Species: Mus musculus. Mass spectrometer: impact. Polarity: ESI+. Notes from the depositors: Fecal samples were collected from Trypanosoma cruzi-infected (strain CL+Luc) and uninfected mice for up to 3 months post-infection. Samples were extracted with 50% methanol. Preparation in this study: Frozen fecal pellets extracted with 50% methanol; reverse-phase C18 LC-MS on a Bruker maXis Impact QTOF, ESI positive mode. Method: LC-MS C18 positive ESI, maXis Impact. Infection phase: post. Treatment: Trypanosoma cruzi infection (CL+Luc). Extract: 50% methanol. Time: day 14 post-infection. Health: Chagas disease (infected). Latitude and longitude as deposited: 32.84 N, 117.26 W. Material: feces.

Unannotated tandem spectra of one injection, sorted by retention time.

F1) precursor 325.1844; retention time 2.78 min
213.1276	100
86.1016	38
120.0853	37
110.0753	36
123.0964	35
116.0753	35
84.0868	34
137.0644	33
70.0720	27
136.0815	23
282.1825	17
155.1225	15
166.0904	15
201.1272	14
175.1248	12
134.0657	12
144.0825	12
143.1235	12
129.1071	11
214.1283	11
130.0911	11
156.0815	10
162.0605	10
307.1806	10
147.1174	10
132.1057	10
98.0630	10
220.1119	10

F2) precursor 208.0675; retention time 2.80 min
162.0594	100
144.0490	26
134.0647	17
116.0542	13
163.0626	7
148.0438	6

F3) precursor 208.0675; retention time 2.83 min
162.0594	100
144.0492	28
134.0646	17
116.0543	14
148.0437	8
163.0626	7

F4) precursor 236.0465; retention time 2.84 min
162.0594	100
161.0516	61
133.0574	28
144.0497	24
178.0544	24
134.0646	21
220.0340	13
210.0473	11
176.0755	11
110.0752	9
160.0442	9
146.0630	8
116.0555	7
84.0863	7
163.0616	7
233.9872	6
217.9946	6
202.0186	5
148.0458	5
208.0076	5
120.0837	5
103.0597	4
205.9893	4
105.0627	4

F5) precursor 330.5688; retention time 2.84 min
162.0595	100
282.0317	34
264.0208	17
238.0414	12
256.0533	12
220.0319	9
163.0627	8
202.0221	8
210.0477	8
246.0106	8
208.0632	7
300.0423	6
254.0370	5
228.0584	5
236.0282	4
192.0367	4
283.0345	4

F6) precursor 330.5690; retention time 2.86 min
162.0596	100
282.0323	36
264.0218	19
238.0429	13
256.0530	12
163.0625	11
220.0321	9
210.0480	8
246.0118	8
202.0218	7
208.0645	6
254.0367	6
228.0579	6
236.0273	5
192.0369	5
300.0421	5
190.0542	5
144.0494	4

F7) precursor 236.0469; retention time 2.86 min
162.0598	100
161.0530	26
144.0501	20
116.0549	17
220.0365	14
134.0659	13
178.0558	11
208.0115	11
228.0595	11
148.0452	11
84.0852	11
176.0743	10
210.0514	10
192.0383	8
217.9931	8
110.0759	8
163.0599	7
146.0657	7
104.0542	7
145.0520	7
133.0579	6
130.0918	6
202.0236	5
226.0410	5
120.0839	5
106.0667	5
193.9924	5
147.1163	4

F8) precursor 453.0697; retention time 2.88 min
282.0322	100
245.1900	94
86.1022	63
162.0595	59
264.0210	50
110.0762	26
190.0544	24
208.0655	22
246.1949	21
246.0145	20
238.0431	16
300.0411	14
209.1427	12
245.1171	11
156.0830	11
132.1051	10
283.0380	10
129.1062	10
166.0897	10
188.0760	10
453.0676	9
230.0475	9
120.0864	8
136.0802	8
158.0994	8
70.0716	8
451.2698	8
225.1015	7

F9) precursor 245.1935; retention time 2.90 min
162.0593	100
86.1019	80
238.0414	23
210.0465	18
85.0336	14
144.0492	14
220.0321	13
202.0203	11
84.0865	10
192.0381	10
134.0646	9
228.0579	9
236.0272	9
174.0274	7
155.1236	7
175.1245	6
87.1051	6
190.0243	6
163.0618	5
218.0165	5
69.0747	5
130.0696	5
116.0575	4
209.0981	4
230.0838	4
91.0608	4

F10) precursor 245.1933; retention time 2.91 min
86.1022	100
162.0593	39
85.0333	12
238.0417	10
84.0873	8
144.0487	8
220.0317	8
134.0644	6
210.0486	6
236.0280	5
69.0758	5
155.1233	5
202.0215	5

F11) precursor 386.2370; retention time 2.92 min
386.2325	100
110.0764	75
156.0810	45
340.2258	43
162.0597	13
341.2274	12
229.1600	11
136.0795	10
384.2146	10
338.2089	8
86.1024	7
112.0912	6
175.1228	6
130.0908	6
342.2367	5
111.0803	5
120.0860	5
143.1228	5
129.1073	5
187.1504	5
70.0719	5
146.0614	5
84.0861	4
183.1185	4
116.0751	4
243.1420	4
322.2172	4
115.0894	4

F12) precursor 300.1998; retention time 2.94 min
86.1021	100
116.0757	85
157.1394	79
70.0715	45
110.0756	41
84.0871	33
141.1075	32
162.0602	28
130.0925	22
129.1053	15
226.0502	15
84.0511	15
169.1003	13
130.0721	12
132.1078	12
147.1152	12
120.0878	11
195.1215	10
229.1599	10
144.1056	10
156.0813	10
158.1237	10
91.0606	9
155.0907	9
124.0912	9
208.0703	8
122.0758	8
136.0783	8

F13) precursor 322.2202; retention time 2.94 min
322.2162	100
151.1278	53
278.2262	49
235.1842	26
280.2048	24
276.2111	15
234.2027	7
279.2300	7
278.1359	6
320.2008	5
162.0603	5
110.0760	5
236.2178	5
219.1899	4
152.1319	4
120.0858	4
236.1877	3
84.0857	3
86.1031	3
277.2124	3
130.0910	3
303.1313	3
281.2077	3
164.1333	2
304.2045	2
260.1262	2

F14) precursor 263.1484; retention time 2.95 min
120.0854	100
177.0593	46
145.0329	38
116.0759	21
103.0598	13
117.0384	9
149.0654	9
121.0892	8
170.0641	6
70.0727	6
104.0586	6
72.0874	5
221.0603	5

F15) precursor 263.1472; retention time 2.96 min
120.0855	100
116.0756	23
145.0326	16
177.0599	15
103.0596	11
121.0886	9
72.0872	7
70.0716	6
221.0596	4

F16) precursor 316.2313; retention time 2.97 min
277.1330	100
259.1233	39
302.1275	35
231.0806	33
173.1328	30
171.1539	24
86.1019	21
72.0872	21
284.1186	18
110.0759	9
233.1417	9
116.0757	8
159.1167	7
217.1611	6
257.1062	6
132.0498	6
150.0615	5
129.1075	5
151.0663	5
84.0855	5
187.0914	5
230.0968	5
126.0706	4
70.0725	4
128.1109	4
202.1018	4

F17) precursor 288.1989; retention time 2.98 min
143.1230	100
86.1021	61
116.0759	41
129.1075	38
120.0857	26
72.0874	19
70.0714	12
110.0773	12
175.1234	10
127.0916	9
130.0913	8
84.0870	7
255.1524	7
187.1125	5
144.1280	5

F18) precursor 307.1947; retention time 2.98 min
175.1232	100
264.2115	56
272.1745	54
86.1020	52
110.0753	37
116.0756	26
70.0718	24
305.1602	24
221.1686	21
158.0972	20
129.1074	18
137.1115	18
84.0856	17
255.1500	17
220.1843	17
183.1148	16
130.0686	12
205.1742	12
136.0816	12
170.0978	12
162.0608	11
262.1976	11
136.1008	11
72.0867	10
266.1885	9
84.0516	9
201.1278	9
221.1076	9

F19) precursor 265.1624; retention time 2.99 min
120.0855	100
116.0752	18
72.0872	17
103.0591	10
121.0891	10
166.0910	5
70.0715	4

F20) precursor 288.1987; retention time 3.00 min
129.1071	100
86.1017	88
143.1217	63
116.0758	60
72.0870	41
120.0849	38
70.0714	22
110.0760	16
84.0860	14
130.0900	12
175.1245	11
156.0820	10
130.1080	9
255.1475	9
127.0915	9
144.1252	8
217.1093	8
155.0850	7
187.1124	7
147.1161	6
159.0956	6
103.0596	6
112.0820	6
142.0906	6
132.0857	6
121.0896	5
157.1057	5
158.0952	5

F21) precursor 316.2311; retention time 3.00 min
277.1322	100
159.1163	81
173.1325	48
259.1227	44
86.1020	39
231.0790	35
302.1266	35
110.0762	32
84.0857	28
72.0873	28
114.0964	24
284.1170	19
171.1537	19
70.0729	17
129.1086	17
116.0751	15
130.0902	13
239.1545	11
211.1593	11
132.0486	11
233.1434	11
112.0927	10
132.0863	10
120.0850	10
172.0421	9
140.0888	8
136.0822	8
195.0936	8

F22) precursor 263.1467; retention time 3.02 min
120.0855	100
116.0754	24
103.0592	11
121.0889	6
70.0719	6
72.0869	6

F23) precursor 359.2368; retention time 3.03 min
183.1167	100
196.1475	83
182.1337	63
86.1023	56
197.1328	53
84.0512	45
138.0965	36
155.1223	31
129.0701	27
214.1586	27
200.1442	25
110.0764	24
83.0663	24
175.1235	22
201.1249	22
72.0873	21
116.0760	20
102.0592	20
84.0859	19
120.0864	19
169.1385	18
132.1067	17
147.1174	16
101.0773	16
224.1434	15
229.1566	15
341.2198	14
215.1441	13

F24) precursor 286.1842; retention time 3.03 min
86.1023	100
143.1227	82
116.0767	49
120.0856	34
129.1073	33
110.0765	29
214.1016	26
156.0853	24
84.0864	17
72.0863	17
183.0981	13
136.0807	12
147.1173	12
117.0787	11
70.0726	11
159.0955	10
144.0853	10
244.1700	9
175.1213	9
130.0695	8
185.1036	8
130.0933	7
171.0918	7
178.0611	6
187.1112	6
166.0570	6
169.0866	5
242.0870	5

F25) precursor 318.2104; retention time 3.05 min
159.1176	100
102.0967	31
173.1326	18
86.1024	16
72.0866	14
114.0969	13
123.1218	12
128.1117	6
115.0444	6
116.0763	6
84.0872	6
277.1310	5
160.1205	5
316.2172	5
120.0858	5
239.1540	4

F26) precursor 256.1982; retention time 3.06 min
238.1840	100
220.1736	60
239.1864	11
221.1768	10
96.0865	6
108.0860	6
124.1173	5
198.1514	4

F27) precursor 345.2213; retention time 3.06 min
330.1215	100
141.1067	66
186.1282	63
169.1015	60
86.1011	60
132.0485	52
127.0921	51
244.1107	40
110.0760	27
329.1161	26
155.1229	24
129.1071	23
183.1170	22
187.1137	22
200.1411	21
130.0906	20
116.0757	20
142.0917	19
201.1265	18
72.0869	18
70.0716	18
132.1065	17
147.1178	16
152.0770	14
120.0867	13
105.0621	12
313.0997	11
84.0886	11

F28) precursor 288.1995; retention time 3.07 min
129.1072	100
72.0870	35
86.1021	23
143.1217	17
132.1060	9
130.1096	7
116.0748	6
157.1015	4

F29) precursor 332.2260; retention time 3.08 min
173.1325	100
132.0490	81
330.1237	32
244.1110	24
128.1123	19
105.0625	18
101.0761	11
86.1014	11
129.1070	10
187.1492	9
133.0536	9
72.0874	9
120.0859	8
74.0669	8
216.1175	7
110.0769	6
174.1355	6
188.0742	6
110.1019	6
155.1223	5
84.0858	5
201.1283	5
313.0982	5
84.0501	5
146.0658	5
137.0518	5
70.0710	4
112.1172	4

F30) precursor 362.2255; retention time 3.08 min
165.0952	100
239.1311	80
137.1006	76
95.0909	68
85.0338	51
139.0798	27
144.1072	26
109.1063	26
155.1111	26
183.1070	25
201.1204	15
330.1215	12
86.1029	12
240.1357	12
187.1475	11
120.0869	11
229.1111	11
267.1253	11
166.0959	10
288.1851	10
285.1359	9
188.0748	9
127.0801	8
197.0840	8
84.0502	8
348.1346	8
185.0843	7
138.1030	7

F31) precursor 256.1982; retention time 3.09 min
256.1947	100
238.1832	76
220.1730	51
225.0578	14
239.1881	9
110.0760	7
84.0875	7
199.0784	6
221.1756	5
70.0716	5
198.1532	3
96.0870	3

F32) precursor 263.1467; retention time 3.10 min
120.0855	100
116.0753	23
103.0592	12
121.0887	7
70.0714	6
110.0764	4

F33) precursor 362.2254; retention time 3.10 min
165.0950	100
137.1008	88
239.1319	85
95.0911	76
85.0342	76
139.0808	45
109.1056	30
155.1134	26
197.0862	26
120.0855	22
183.1060	21
86.1012	19
144.1062	18
110.0772	17
84.0862	17
129.1070	14
84.0490	13
201.1187	13
166.0937	12
240.1360	12
130.0909	11
215.1405	11
70.0717	11
187.1479	10
267.1281	10
229.1091	10
147.1193	10
288.1838	9

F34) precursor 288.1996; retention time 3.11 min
129.1070	100
170.1008	64
72.0873	40
86.1026	38
132.1064	23
180.0850	21
216.1059	21
143.1232	20
110.0761	19
120.0851	15
189.1276	13
116.0759	12
156.0849	11
171.1008	10
198.0975	8
84.0865	8
170.0636	8
128.0771	7
168.0856	7
70.0722	7
130.0724	7
182.1014	6
155.0780	6
130.1251	6
107.0545	6
184.0791	6
226.0904	5
144.0847	5

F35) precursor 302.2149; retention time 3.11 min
143.1225	100
86.1020	85
72.0866	54
157.1377	48
110.0762	35
132.1068	29
70.0709	22
195.0945	20
175.1223	19
84.0869	17
285.1236	14
203.1427	14
129.1075	12
130.0692	12
185.1332	11
137.0654	11
187.1487	11
255.1511	10
116.0760	10
120.0870	10
231.1710	10
130.0926	9
283.1123	9
159.0958	9
156.0764	8
131.0895	8
144.1067	8
136.0792	8

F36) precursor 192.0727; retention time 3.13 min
146.0648	100
128.0544	54
132.0492	8
118.0705	7
147.0678	7
129.0553	4

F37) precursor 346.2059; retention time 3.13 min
187.1123	100
201.1289	57
86.1023	47
142.0910	47
72.0870	34
141.1078	30
169.1018	22
132.1066	21
156.1065	19
127.0919	17
110.0766	16
247.1315	15
129.1076	15
329.1183	15
88.0450	15
155.1230	15
84.0868	15
147.1170	14
212.0979	13
330.1163	12
107.0544	12
166.0927	10
215.1056	10
130.0905	10
183.1178	9
120.0870	9
184.1029	9
170.0852	9

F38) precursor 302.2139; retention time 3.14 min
188.0754	100
143.1229	82
86.1017	79
132.1065	72
72.0873	67
159.0963	61
146.0657	51
132.0876	34
203.1447	33
110.0767	30
84.0863	26
156.0805	25
120.0860	24
157.1389	22
171.1165	20
130.0707	18
130.0941	16
170.0634	13
136.0788	11
144.0851	11
146.1236	11
175.1231	10
116.0741	10
147.1178	10
133.1099	9
283.1108	9
197.1328	9
122.0745	9

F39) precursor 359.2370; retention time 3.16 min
242.1536	100
86.1019	81
197.1334	78
243.1385	72
72.0868	69
132.1072	54
117.1073	44
84.0507	40
194.0858	30
143.1221	28
109.1059	27
129.0705	26
110.0765	25
201.1276	24
211.1117	21
316.2147	21
101.0763	21
120.0856	20
146.0632	19
229.1203	19
102.0614	18
178.0540	17
116.0752	17
183.1176	16
152.0741	15
85.0343	14
130.0907	14
129.1076	13

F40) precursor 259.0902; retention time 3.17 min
259.0864	100
214.0644	94
188.0856	88
120.0858	80
232.0750	71
170.0761	26
103.0601	20
146.0654	18
116.0749	16
158.0762	14
110.0762	13
216.0832	12
215.0638	12
70.0713	9
257.1961	8
84.0858	8
233.0767	7
130.0703	7
129.1108	7
131.0637	7
220.0322	7
239.1885	6
234.1275	6
241.0758	6
189.0911	5
159.0951	5
86.1009	5
133.0850	5

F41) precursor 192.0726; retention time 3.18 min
146.0649	100
128.0544	54
132.0492	18
147.0680	6
118.0702	6
129.0553	5

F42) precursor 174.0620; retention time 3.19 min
128.0543	100
146.0643	73
132.0489	36
104.0538	11
129.0525	11
118.0700	10
105.0506	6
147.0699	6
91.0605	5

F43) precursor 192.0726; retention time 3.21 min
146.0648	100
128.0543	55
132.0492	19
147.0682	7
118.0702	6
129.0551	5

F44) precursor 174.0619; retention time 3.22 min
128.0543	100
146.0649	65
132.0487	33
129.0528	13
118.0695	8
104.0547	8
91.0594	7
117.0626	4
147.0682	4

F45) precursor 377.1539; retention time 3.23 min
243.0912	100
172.0910	15
244.0935	12
216.0805	9
200.0854	7
359.1375	6
198.0716	4

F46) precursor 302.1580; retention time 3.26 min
159.0962	100
132.0854	35
170.0646	15
130.0696	13
160.0983	9
142.0699	9
144.0855	9
114.0596	8
116.0754	6

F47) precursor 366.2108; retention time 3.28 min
159.0959	100
173.1329	64
136.0807	47
132.0852	37
144.0849	30
130.0694	26
120.0859	21
110.0767	20
162.0600	16
129.1077	16
170.0642	16
128.1112	14
86.1013	11
147.1170	10
130.0914	8
166.0899	7
174.1372	7
160.0974	6
101.0749	6
84.0850	6
142.0719	6
72.0883	6
74.0668	5
201.1263	5
207.1192	5
160.0798	5
157.1054	5
107.0536	5

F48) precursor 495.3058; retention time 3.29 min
495.2986	100
466.2721	29
478.2723	12
155.1225	11
467.2757	10
421.2148	10
452.2569	9
225.0950	8
112.1173	7
350.1772	5
129.1435	5
479.2758	5
100.0810	4
253.0896	4
422.2187	3
453.2596	3
229.2063	3
271.0998	3
324.1628	2
213.0949	2
84.0868	2
169.1383	2
368.1889	2
171.1538	2
438.2404	2
98.1018	1
468.2789	1
226.0969	1

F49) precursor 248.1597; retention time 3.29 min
225.0946	100
155.1228	63
112.1174	20
107.0545	16
210.0711	15
226.0984	15
131.0544	13
84.0867	12
113.0759	10
120.0618	9
91.0596	9
103.0594	7
182.0762	7
129.1438	6
119.0548	6
197.0995	6
179.0887	5
156.1255	5
207.0836	5
229.2065	5
163.0437	4
104.0664	4
181.0685	4
211.0780	4

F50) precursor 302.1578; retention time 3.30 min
159.0964	100
132.0855	35
170.0643	16
130.0700	14
160.0993	10
144.0853	8
142.0699	8
114.0600	7
116.0757	6

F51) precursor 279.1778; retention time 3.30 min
120.0858	100
86.1024	36
103.0590	11
84.0869	8
167.1093	7
121.0868	7
130.0694	6
166.0901	6
110.0767	5
180.1056	5
